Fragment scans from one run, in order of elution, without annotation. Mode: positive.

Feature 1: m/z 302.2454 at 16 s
243.171 <100> 302.244 <36> 244.173 <16> 199.145 <9> 184.096 <5> 215.174 <3> 138.091 <3> 197.163 <3> 213.125 <3> 140.105 <2>

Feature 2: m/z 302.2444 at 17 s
243.170 <100> 302.243 <45> 184.064 <24> 244.171 <13> 300.194 <7> 300.154 <6> 185.090 <6> 184.100 <6> 300.127 <6> 199.142 <6>

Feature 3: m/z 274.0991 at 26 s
193.002 <100> 257.113 <33> 174.988 <32> 156.980 <22> 207.082 <15> 110.058 <15> 267.785 <15> 173.043 <15> 194.002 <15> 200.054 <15>

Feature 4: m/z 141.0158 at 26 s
141.015 <100> 113.964 <17> 129.025 <16> 112.041 <13> 122.048 <9> 138.034 <9> 130.963 <8>

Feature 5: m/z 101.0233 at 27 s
101.024 <100> 88.025 <18>

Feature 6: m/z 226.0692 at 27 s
226.071 <100> 163.061 <22> 97.027 <13> 101.024 <13> 177.040 <11> 178.988 <10> 162.988 <10> 127.042 <9> 145.025 <8> 166.050 <8>

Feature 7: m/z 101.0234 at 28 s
101.023 <100> 90.944 <7>

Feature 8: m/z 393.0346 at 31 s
275.008 <100> 293.018 <96> 174.991 <95> 193.001 <69> 156.979 <28> 276.015 <28> 211.017 <18> 76.039 <16> 291.165 <16> 292.976 <16>

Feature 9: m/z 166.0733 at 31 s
166.074 <100> 120.078 <20> 123.042 <19> 149.046 <14> 163.034 <10> 119.053 <8> 149.980 <8> 109.065 <7> 102.968 <7> 146.926 <7>

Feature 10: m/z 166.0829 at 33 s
120.081 <100> 123.043 <20> 149.049 <19> 147.044 <18> 124.053 <10> 123.061 <9> 143.988 <9> 84.960 <9> 118.947 <8> 144.998 <8>

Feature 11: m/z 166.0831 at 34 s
166.084 <100> 120.081 <92> 149.040 <13> 123.044 <8> 84.961 <6> 131.048 <6> 107.048 <5> 91.056 <5> 124.046 <5> 119.044 <4>

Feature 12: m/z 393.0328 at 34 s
293.018 <100> 193.003 <65> 275.002 <42> 174.991 <37> 156.978 <22> 132.099 <19> 211.013 <15> 373.135 <14> 234.085 <12> 184.053 <11>

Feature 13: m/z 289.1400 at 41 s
84.083 <100> 287.124 <81> 200.084 <78> 189.100 <70> 208.146 <61> 173.089 <60> 231.852 <58> 163.083 <55> 270.123 <52> 215.116 <49>

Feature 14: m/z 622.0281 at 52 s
622.028 <100> 539.993 <13> 526.527 <5> 279.107 <4> 600.072 <4> 256.104 <4> 371.060 <4> 373.971 <4> 129.101 <3> 329.150 <3>

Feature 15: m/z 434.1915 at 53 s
434.186 <100> 231.132 <12> 396.164 <9> 432.160 <7> 344.698 <7> 238.111 <6> 142.051 <6> 417.164 <6> 233.921 <6> 417.076 <6>

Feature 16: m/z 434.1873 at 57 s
434.188 <100> 169.095 <11> 432.177 <9> 120.081 <8> 392.181 <6> 432.215 <6> 257.204 <6> 390.214 <6> 268.085 <5> 276.089 <5>

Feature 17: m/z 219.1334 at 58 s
219.136 <100> 86.099 <31> 110.072 <25> 173.123 <24> 132.105 <16> 172.034 <16> 117.986 <13> 200.094 <11> 186.083 <11> 98.025 <10>

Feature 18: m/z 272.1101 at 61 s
272.111 <100> 157.048 <19> 253.073 <14> 227.106 <13> 203.140 <12> 225.084 <12> 84.082 <11> 220.111 <11> 189.007 <10> 246.097 <10>

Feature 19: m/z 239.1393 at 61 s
239.136 <100> 102.093 <38> 192.102 <25> 150.104 <18> 156.006 <16> 178.064 <14> 168.137 <13> 193.972 <13> 220.102 <13> 108.045 <11>

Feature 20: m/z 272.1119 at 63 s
253.121 <100> 239.052 <71> 211.061 <59> 207.068 <54> 243.118 <48> 87.065 <47> 93.071 <42> 237.034 <41> 227.085 <39> 155.053 <37>

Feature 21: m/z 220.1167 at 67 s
220.115 <100> 202.111 <26> 175.089 <17> 90.058 <16> 189.058 <12> 198.108 <11> 119.050 <10> 130.090 <10> 196.104 <10> 198.055 <10>

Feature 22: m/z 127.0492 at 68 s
127.049 <100> 84.957 <25> 109.042 <14> 82.024 <13> 99.043 <13> 102.967 <9> 109.100 <8> 110.026 <8>

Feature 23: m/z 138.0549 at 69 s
138.054 <100> 116.967 <8>

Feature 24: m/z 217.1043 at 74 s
217.103 <100> 189.070 <14> 121.066 <12> 199.060 <11> 152.070 <11> 114.066 <10> 193.123 <8> 193.955 <8> 162.108 <7> 128.048 <7>

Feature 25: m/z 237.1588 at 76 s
237.161 <100> 220.136 <30> 190.067 <18> 190.084 <18> 120.079 <15> 219.112 <15> 110.072 <14> 149.051 <13> 218.055 <12> 205.077 <12>

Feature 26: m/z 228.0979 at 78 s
228.100 <100> 116.071 <75> 182.090 <71> 200.069 <43> 209.085 <41> 122.059 <32> 210.115 <31> 139.094 <29> 140.140 <25> 154.064 <23>

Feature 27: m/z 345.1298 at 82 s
345.131 <100> 343.179 <18> 302.126 <15> 327.122 <14> 132.042 <10> 259.122 <6> 225.123 <6> 134.060 <5> 197.077 <5> 328.138 <5>

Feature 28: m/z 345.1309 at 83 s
345.130 <100> 327.122 <12> 343.189 <11> 302.123 <7> 284.114 <7> 285.138 <4> 132.046 <4> 259.117 <3> 343.142 <3> 116.069 <2>

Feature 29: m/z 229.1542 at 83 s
229.156 <100> 116.069 <80> 86.096 <37> 183.114 <20> 118.085 <12> 204.962 <12> 182.130 <11> 210.075 <9> 159.970 <8> 212.094 <8>

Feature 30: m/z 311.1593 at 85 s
311.159 <100> 268.200 <35> 309.135 <32> 269.185 <31> 309.186 <25> 181.102 <19> 292.125 <19> 116.071 <18> 84.081 <18> 166.084 <17>

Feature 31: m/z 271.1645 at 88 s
271.164 <100> 136.071 <7> 84.079 <6> 132.083 <6> 114.063 <6> 261.221 <5> 154.090 <5> 256.188 <5> 238.136 <5> 247.169 <5>

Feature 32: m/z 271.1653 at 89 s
271.166 <100> 208.116 <8> 249.150 <6> 128.067 <6> 171.120 <6> 144.105 <5> 137.070 <5> 86.097 <5> 187.084 <5> 224.129 <5>

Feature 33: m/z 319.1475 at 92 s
319.147 <100> 277.129 <77> 259.119 <26> 302.124 <24> 211.088 <23> 301.120 <19> 234.130 <18> 275.161 <12> 278.130 <11> 302.087 <11>

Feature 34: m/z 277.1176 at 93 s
277.121 <100> 186.094 <58> 260.108 <49> 156.077 <40> 86.095 <36> 231.102 <35> 114.063 <31> 116.073 <29> 230.136 <26> 188.077 <26>

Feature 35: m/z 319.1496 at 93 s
319.147 <100> 277.130 <73> 302.133 <17> 233.138 <16> 259.120 <15> 126.067 <14> 231.078 <11> 116.072 <11> 223.082 <11> 284.117 <11>

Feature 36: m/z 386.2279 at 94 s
386.230 <100> 384.211 <12> 340.220 <11> 156.079 <9> 384.182 <6> 110.074 <5> 384.135 <5> 370.236 <4> 132.063 <3> 197.125 <3>

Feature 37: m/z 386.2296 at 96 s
386.229 <100> 384.209 <46> 192.068 <21> 86.099 <17> 224.106 <14> 266.108 <14> 366.137 <14> 384.136 <14> 139.089 <13> 243.131 <12>

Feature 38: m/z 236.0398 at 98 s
162.053 <100> 221.025 <32> 233.989 <21> 144.047 <20> 212.017 <20> 226.017 <14> 190.047 <14> 220.031 <14> 144.088 <13> 162.026 <13>

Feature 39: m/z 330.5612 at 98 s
162.054 <100> 282.029 <71> 208.061 <31> 190.047 <27> 256.047 <22> 238.043 <16> 264.019 <14> 163.057 <14> 236.026 <14> 209.071 <13>

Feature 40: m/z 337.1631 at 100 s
234.123 <100> 206.116 <57> 167.077 <44> 319.206 <44> 335.158 <30> 252.135 <20> 235.129 <19> 335.100 <19> 130.089 <18> 120.083 <18>

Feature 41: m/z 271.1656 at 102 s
271.163 <100> 269.150 <15> 224.132 <13> 224.103 <10> 185.059 <8> 258.099 <8> 159.069 <8> 178.168 <8> 145.104 <7> 82.065 <7>

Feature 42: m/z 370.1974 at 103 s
370.196 <100> 368.156 <34> 368.208 <30> 305.062 <26> 156.079 <24> 368.180 <24> 114.067 <23> 267.144 <23> 102.056 <22> 340.155 <22>

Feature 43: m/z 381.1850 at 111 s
381.184 <100> 379.169 <42> 201.124 <26> 261.180 <22> 287.200 <22> 319.098 <21> 279.161 <19> 364.174 <19> 104.052 <19> 315.143 <18>

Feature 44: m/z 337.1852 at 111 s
335.159 <100> 112.087 <39> 292.200 <35> 317.153 <25> 141.061 <24> 293.207 <22> 320.100 <21> 321.153 <21> 244.086 <20> 236.120 <19>

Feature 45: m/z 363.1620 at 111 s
363.165 <100> 361.172 <22> 361.125 <22> 305.158 <22> 156.081 <15> 136.075 <14> 84.045 <13> 346.135 <12> 329.680 <12> 353.674 <12>

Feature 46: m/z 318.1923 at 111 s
318.192 <100> 114.064 <40> 272.121 <35> 301.140 <31> 130.068 <26> 316.170 <26> 277.114 <24> 120.081 <21> 310.137 <21> 158.110 <19>

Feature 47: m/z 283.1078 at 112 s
188.070 <100> 146.061 <63> 283.109 <50> 189.074 <36> 206.084 <18> 144.083 <17> 118.066 <15> 281.143 <13> 178.068 <10> 190.060 <10>

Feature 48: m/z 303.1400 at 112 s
303.139 <100> 185.128 <21> 184.098 <15> 86.096 <14> 301.160 <14> 186.119 <11> 194.118 <10> 118.049 <10> 147.112 <9> 156.105 <9>

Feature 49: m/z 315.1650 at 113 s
114.066 <100> 315.166 <82> 278.099 <70> 253.119 <35> 236.091 <30> 210.113 <26> 208.100 <25> 253.167 <23> 149.063 <23> 166.061 <20>

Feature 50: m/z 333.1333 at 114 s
297.117 <100> 315.120 <80> 333.137 <69> 123.044 <66> 285.116 <52> 86.099 <50> 282.088 <37> 298.113 <33> 84.080 <32> 161.062 <32>

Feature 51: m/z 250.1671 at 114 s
107.047 <100> 112.112 <87> 149.060 <80> 234.151 <69> 108.053 <67> 212.134 <63> 163.083 <59> 84.079 <53> 185.125 <51> 206.117 <51>

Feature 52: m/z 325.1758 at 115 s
325.175 <100> 207.113 <7> 307.170 <6> 306.181 <6> 225.122 <6> 180.066 <6> 323.162 <6> 323.205 <6> 126.056 <5> 161.106 <5>

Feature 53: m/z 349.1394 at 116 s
331.129 <100> 349.142 <67> 254.080 <47> 208.076 <33> 271.109 <30> 180.080 <29> 347.222 <27> 332.133 <27> 230.116 <22> 210.090 <19>

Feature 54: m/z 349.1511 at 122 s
347.167 <100> 349.150 <48> 149.060 <32> 114.064 <29> 347.131 <17> 159.112 <16> 166.086 <13> 195.066 <11> 270.100 <11> 86.098 <10>

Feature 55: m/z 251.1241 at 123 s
251.126 <100> 234.142 <13> 241.144 <13> 249.079 <13> 178.016 <12> 79.053 <10> 183.089 <10> 175.119 <10> 241.087 <10> 134.097 <9>

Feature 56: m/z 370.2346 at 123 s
370.234 <100> 110.070 <20> 324.227 <18> 156.075 <15> 146.060 <13> 368.213 <9> 132.103 <6> 353.181 <6> 111.071 <6> 130.066 <5>

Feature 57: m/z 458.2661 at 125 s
458.260 <100> 206.117 <53> 456.182 <21> 165.057 <17> 456.236 <15> 205.131 <13> 201.124 <12> 323.118 <10> 439.185 <10> 455.228 <9>

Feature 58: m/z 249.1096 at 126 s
249.111 <100> 129.140 <8> 118.086 <7> 220.108 <5> 231.081 <5> 191.021 <4> 95.049 <4> 141.990 <4> 221.068 <4> 98.061 <4>

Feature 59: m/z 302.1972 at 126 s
302.199 <100> 300.167 <30> 84.081 <23> 112.075 <22> 266.172 <22> 140.070 <22> 132.101 <19> 283.147 <18> 144.120 <17> 285.181 <17>

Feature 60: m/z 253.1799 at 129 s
206.080 <100> 120.079 <38> 223.165 <19> 192.062 <18> 234.081 <18> 236.141 <17> 199.146 <15> 200.122 <14> 236.037 <14> 188.073 <12>

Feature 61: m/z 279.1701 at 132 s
120.082 <100> 279.168 <67> 86.095 <33> 121.085 <23> 166.086 <21> 162.056 <16> 193.040 <9> 241.040 <9> 255.909 <9> 84.079 <8>

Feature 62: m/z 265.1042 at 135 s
265.105 <100> 246.026 <15> 173.142 <12> 183.105 <11> 118.084 <10> 246.120 <10> 222.048 <10> 249.039 <10> 81.071 <10> 236.100 <10>

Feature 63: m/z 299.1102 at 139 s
299.108 <100> 242.114 <20> 251.095 <18> 223.112 <17> 279.122 <14> 227.055 <14> 297.135 <14> 123.043 <12> 184.104 <12> 297.093 <10>

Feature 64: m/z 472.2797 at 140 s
472.286 <100> 255.100 <42> 206.119 <33> 470.132 <21> 470.241 <21> 120.079 <19> 236.126 <18> 368.185 <18> 226.097 <17> 213.126 <16>

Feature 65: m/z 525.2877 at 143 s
525.287 <100> 213.120 <45> 522.302 <12> 490.175 <11> 523.257 <11> 522.246 <10> 331.134 <10> 519.199 <9> 120.078 <9> 144.063 <9>

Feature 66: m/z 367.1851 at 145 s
182.080 <100> 365.215 <95> 136.077 <76> 365.179 <48> 164.073 <41> 365.123 <34> 204.095 <30> 353.932 <30> 205.107 <26> 210.070 <25>

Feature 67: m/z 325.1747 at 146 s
126.091 <100> 325.171 <63> 182.080 <56> 83.087 <34> 323.198 <32> 136.076 <29> 323.123 <24> 153.062 <19> 137.057 <19> 84.082 <17>

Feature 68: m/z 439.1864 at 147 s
147.044 <100> 292.201 <62> 204.101 <47> 275.175 <18> 206.118 <13> 203.119 <13> 323.090 <12> 148.047 <10> 276.177 <10> 436.234 <9>

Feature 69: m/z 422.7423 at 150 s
201.124 <100> 422.742 <54> 244.090 <38> 292.125 <37> 229.119 <35> 120.083 <31> 421.205 <30> 202.126 <23> 86.098 <19> 357.167 <17>

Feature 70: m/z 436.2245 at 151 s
436.226 <100> 419.197 <31> 348.123 <27> 147.043 <17> 434.201 <17> 265.086 <16> 263.068 <15> 145.029 <14> 120.083 <12> 434.261 <12>

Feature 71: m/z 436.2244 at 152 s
436.226 <100> 348.128 <47> 434.233 <20> 291.062 <19> 419.201 <19> 434.482 <16> 420.198 <14> 434.185 <14> 145.028 <12> 417.183 <11>

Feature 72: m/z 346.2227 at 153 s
346.220 <100> 241.144 <49> 85.029 <46> 344.226 <21> 344.189 <20> 159.064 <14> 291.196 <13> 221.098 <12> 293.115 <12> 139.110 <12>

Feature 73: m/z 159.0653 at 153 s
159.063 <100> 156.033 <19> 117.032 <9> 90.947 <8> 113.969 <7> 143.085 <7> 97.966 <7> 131.971 <7> 144.063 <6> 125.004 <5>

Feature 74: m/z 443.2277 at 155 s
443.228 <100> 229.156 <24> 215.137 <22> 114.102 <15> 225.088 <11> 440.240 <10> 351.139 <9> 384.183 <9> 207.080 <8> 217.156 <8>

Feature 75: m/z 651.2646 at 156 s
321.143 <100> 303.133 <29> 322.147 <20> 648.322 <18> 651.260 <15> 285.125 <14> 649.247 <14> 267.077 <10> 239.098 <10> 277.154 <10>

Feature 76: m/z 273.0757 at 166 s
273.077 <100> 179.033 <62> 107.049 <33> 157.085 <29> 123.043 <27> 151.038 <20> 186.018 <20> 84.086 <19> 217.141 <19> 225.134 <19>

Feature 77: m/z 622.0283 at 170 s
622.026 <100> 540.007 <13> 619.205 <9> 619.312 <8> 620.324 <8> 243.942 <7> 351.957 <6> 445.235 <6> 280.074 <6> 302.118 <6>

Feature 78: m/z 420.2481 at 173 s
420.248 <100> 418.174 <21> 84.083 <20> 277.160 <19> 223.049 <19> 375.126 <19> 227.156 <18> 367.236 <17> 168.078 <17> 116.070 <16>

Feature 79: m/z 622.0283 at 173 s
622.029 <100> 618.795 <9> 620.322 <8> 393.962 <8> 331.150 <7> 329.146 <7> 620.245 <7> 620.273 <7> 607.233 <7> 167.066 <6>

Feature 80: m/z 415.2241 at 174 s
415.224 <100> 237.158 <53> 220.132 <45> 250.141 <35> 137.060 <33> 267.168 <32> 84.082 <17> 86.096 <17> 395.294 <16> 149.060 <14>

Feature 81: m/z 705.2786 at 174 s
461.171 <100> 443.153 <71> 578.214 <66> 705.281 <59> 444.156 <29> 579.215 <27> 253.123 <27> 677.282 <26> 701.832 <26> 401.192 <26>

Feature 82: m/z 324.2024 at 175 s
113.060 <100> 307.170 <12> 191.099 <9> 268.718 <7> 237.035 <6> 315.245 <6> 192.100 <5> 207.083 <5> 133.093 <5> 291.210 <5>

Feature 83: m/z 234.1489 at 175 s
234.151 <100> 180.140 <12> 216.137 <10> 194.134 <9> 192.089 <8> 176.091 <8> 207.133 <8> 122.057 <7> 129.038 <7> 184.131 <7>

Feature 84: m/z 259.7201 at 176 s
242.209 <100> 221.188 <32> 212.174 <18> 251.222 <16> 259.716 <15> 135.116 <12> 257.090 <11> 196.167 <10> 210.046 <10> 214.169 <10>

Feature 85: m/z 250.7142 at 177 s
250.715 <100> 242.209 <35> 233.196 <28> 161.136 <13> 170.108 <11> 214.180 <11> 173.135 <10> 198.163 <10> 178.136 <9> 160.139 <9>

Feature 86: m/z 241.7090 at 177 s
192.156 <100> 219.058 <98> 159.115 <70> 221.195 <65> 140.093 <63> 180.034 <61> 202.146 <61> 219.034 <58> 240.100 <58> 119.095 <56>

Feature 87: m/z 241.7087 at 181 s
135.118 <100> 233.192 <99> 218.121 <74> 159.118 <65> 209.076 <65> 152.127 <53> 119.083 <49> 133.107 <47> 173.045 <46> 240.183 <44>

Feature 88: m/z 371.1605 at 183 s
371.161 <100> 369.225 <43> 226.108 <21> 166.084 <13> 208.096 <12> 171.115 <10> 117.072 <10> 241.096 <10> 369.116 <7> 167.079 <7>

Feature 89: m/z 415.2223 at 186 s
415.219 <100> 237.160 <31> 413.252 <28> 413.120 <25> 250.139 <21> 137.062 <18> 413.210 <18> 395.280 <15> 269.224 <13> 245.189 <12>

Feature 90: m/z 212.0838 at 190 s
212.085 <100> 202.052 <20> 165.154 <7> 179.154 <6> 198.120 <6> 203.080 <6> 186.051 <6> 165.138 <6> 167.049 <6> 187.105 <6>

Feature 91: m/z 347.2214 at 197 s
347.222 <100> 329.209 <62> 147.117 <42> 254.204 <41> 271.204 <34> 159.118 <28> 253.196 <28> 295.225 <27> 329.155 <27> 271.061 <26>

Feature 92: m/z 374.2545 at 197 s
374.250 <100> 136.061 <18> 135.116 <15> 327.130 <13> 297.172 <11> 372.236 <11> 171.139 <10> 153.133 <9> 116.070 <9> 358.108 <9>

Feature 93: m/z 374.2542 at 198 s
374.249 <100> 372.229 <20> 86.098 <17> 298.092 <14> 297.168 <12> 357.142 <12> 84.082 <10> 130.087 <9> 321.233 <8> 372.194 <8>

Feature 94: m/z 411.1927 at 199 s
177.054 <100> 411.196 <85> 147.043 <43> 235.144 <40> 145.026 <25> 265.153 <22> 409.227 <21> 291.126 <18> 394.237 <16> 266.159 <14>

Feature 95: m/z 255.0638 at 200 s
255.067 <100> 243.120 <10> 227.069 <10> 119.858 <9> 231.126 <9> 189.038 <8> 165.088 <7> 207.132 <7> 84.083 <7> 253.039 <7>

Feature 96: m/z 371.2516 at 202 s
371.246 <100> 369.224 <55> 353.245 <24> 206.120 <23> 170.059 <22> 369.121 <22> 121.100 <21> 227.145 <21> 344.265 <20> 335.223 <18>

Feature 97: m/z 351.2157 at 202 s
295.227 <100> 315.195 <70> 271.060 <61> 277.218 <51> 317.204 <44> 145.104 <43> 272.060 <31> 313.237 <30> 349.197 <30> 299.193 <26>

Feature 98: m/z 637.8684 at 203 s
637.872 <100> 199.179 <76> 86.097 <47> 227.179 <39> 171.150 <29> 136.077 <29> 634.337 <23> 132.077 <21> 326.252 <21> 425.317 <19>

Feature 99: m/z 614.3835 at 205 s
534.428 <100> 614.383 <58> 516.418 <37> 535.431 <32> 517.413 <22> 428.316 <7> 410.304 <6> 499.389 <5> 536.432 <5> 611.310 <5>

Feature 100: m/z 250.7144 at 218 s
242.207 <100> 233.196 <56> 159.114 <50> 145.105 <39> 130.078 <36> 122.007 <35> 245.201 <32> 215.267 <29> 235.069 <29> 178.082 <28>

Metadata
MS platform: maXis
Preparation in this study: Tissue and fecal extracts in solvent, with extraction solvent blanks, pooled QC and dilution series; LC-MS on a maXis QTOF.
Run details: run type: pooled QC
Study: CalTech murine model autism study
